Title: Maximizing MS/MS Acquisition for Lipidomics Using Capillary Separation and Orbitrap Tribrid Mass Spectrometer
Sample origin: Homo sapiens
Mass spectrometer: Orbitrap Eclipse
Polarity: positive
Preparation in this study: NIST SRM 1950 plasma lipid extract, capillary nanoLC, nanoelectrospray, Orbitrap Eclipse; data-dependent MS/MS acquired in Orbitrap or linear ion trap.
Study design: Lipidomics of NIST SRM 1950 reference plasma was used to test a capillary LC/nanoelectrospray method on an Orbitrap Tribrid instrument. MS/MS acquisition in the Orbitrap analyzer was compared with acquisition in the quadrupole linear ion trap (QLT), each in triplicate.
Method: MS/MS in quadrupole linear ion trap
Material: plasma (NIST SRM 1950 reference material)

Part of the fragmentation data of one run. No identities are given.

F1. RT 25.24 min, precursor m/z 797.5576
86.095:13 124.934:5 184.083:100 185.049:14 511.360:5 528.393:4

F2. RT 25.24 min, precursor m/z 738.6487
86.012:5 184.045:100 185.078:14 186.073:5 313.356:8 599.572:14

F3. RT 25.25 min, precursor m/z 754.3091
87.015:20 183.048:8 183.822:100 185.932:4 483.384:5

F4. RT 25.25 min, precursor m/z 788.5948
86.100:8 184.035:100 185.068:48 186.067:48 187.104:12

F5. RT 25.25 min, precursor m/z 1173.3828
86.081:74 163.072:23 184.040:100 198.053:25 363.953:40 464.419:48 482.166:23 511.404:88 528.383:36 570.563:23

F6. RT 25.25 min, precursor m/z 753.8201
88.002:52 88.909:100 94.057:20 98.031:33 107.078:11 126.872:32 128.092:26 464.330:23 482.349:46 511.460:16

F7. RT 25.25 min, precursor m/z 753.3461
87.071:28 98.135:9 99.872:11 127.844:7 183.158:20 183.838:100 464.360:7 482.354:15 511.408:7 570.627:8

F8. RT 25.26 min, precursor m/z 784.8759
86.935:100 98.126:23 99.903:29 126.135:17 127.999:15 182.783:21 478.381:18 496.402:32 528.487:16 601.582:15

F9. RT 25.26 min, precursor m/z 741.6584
184.007:100 185.106:16 186.074:9 313.326:7 600.511:21

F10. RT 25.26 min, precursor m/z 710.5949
84.052:34 143.027:57 174.868:27 184.063:34 201.986:30 216.137:100 325.711:50 361.154:48 416.139:26 617.561:36

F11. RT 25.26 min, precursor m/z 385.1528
91.001:22 149.000:28 167.060:22 222.941:36 225.064:50 227.006:100 239.122:34 241.134:37 297.153:19 299.134:21

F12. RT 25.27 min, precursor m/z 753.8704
86.958:100 106.879:24 125.858:58 127.941:42 182.776:26 185.987:41 482.376:34 483.381:46 512.404:24 571.606:36

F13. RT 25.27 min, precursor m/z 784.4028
87.049:37 88.110:30 183.955:100

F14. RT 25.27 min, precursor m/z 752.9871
183.965:78 184.953:100 185.919:43

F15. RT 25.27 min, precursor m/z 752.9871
183.866:100

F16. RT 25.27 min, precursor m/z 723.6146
80.943:11 146.902:23 184.057:100 184.861:11 185.204:15 186.013:38 498.868:9 599.933:9 620.410:10 711.932:10

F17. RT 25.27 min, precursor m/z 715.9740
146.920:69 384.770:88 426.902:50 468.872:50 510.877:52 564.698:29 570.556:51 575.625:100 592.585:83 605.968:55

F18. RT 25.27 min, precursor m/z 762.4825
86.062:11 184.041:100 185.033:56 186.062:51 187.068:12

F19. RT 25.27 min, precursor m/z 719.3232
86.087:8 146.963:30 184.041:100 185.084:21 185.958:12 539.412:12 573.312:13 578.598:28 595.443:21 596.000:9

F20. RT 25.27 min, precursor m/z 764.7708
85.991:12 146.945:13 184.157:100 185.115:10 511.372:10 593.715:13 624.588:16 716.537:10 717.682:10 754.613:5

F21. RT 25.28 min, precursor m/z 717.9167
86.007:5 146.900:12 184.076:100 571.553:7 576.500:19 593.638:12

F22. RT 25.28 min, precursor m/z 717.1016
81.029:6 109.067:6 146.928:70 184.021:33 185.177:5 571.559:43 575.482:8 576.527:100 592.456:7 593.570:79

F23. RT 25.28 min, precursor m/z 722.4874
146.928:19 184.048:100 185.085:32 186.089:15 576.384:5 576.689:4 598.275:7 598.616:14

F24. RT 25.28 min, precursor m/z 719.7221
146.966:11 184.027:100 185.003:14 539.561:5 576.652:4 577.596:6 578.474:21 578.923:5 595.659:8

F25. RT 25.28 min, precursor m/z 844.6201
124.968:5 183.987:100 185.054:16 186.103:5 351.167:5 663.380:19 663.834:6

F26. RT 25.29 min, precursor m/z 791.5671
86.086:46 94.995:4 162.862:100 184.085:91 185.084:19 570.612:25 608.528:8 650.536:6 732.560:93 733.111:4

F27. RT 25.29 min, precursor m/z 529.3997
86.122:5 104.123:21 184.104:100 511.434:8

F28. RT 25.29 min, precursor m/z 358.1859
96.997:17 98.982:63 100.046:45 101.030:21 104.896:24 123.088:17 142.113:50 163.006:100 304.098:14 342.212:13

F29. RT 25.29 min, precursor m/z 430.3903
123.061:24 149.036:23 163.118:38 165.087:100 165.998:40 202.016:50 205.120:22 216.055:62 317.681:21 360.105:77

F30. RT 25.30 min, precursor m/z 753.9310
87.122:100 87.898:51 96.001:18 98.133:28 100.095:33 127.941:26 464.398:23 482.412:52 511.432:23 570.546:27
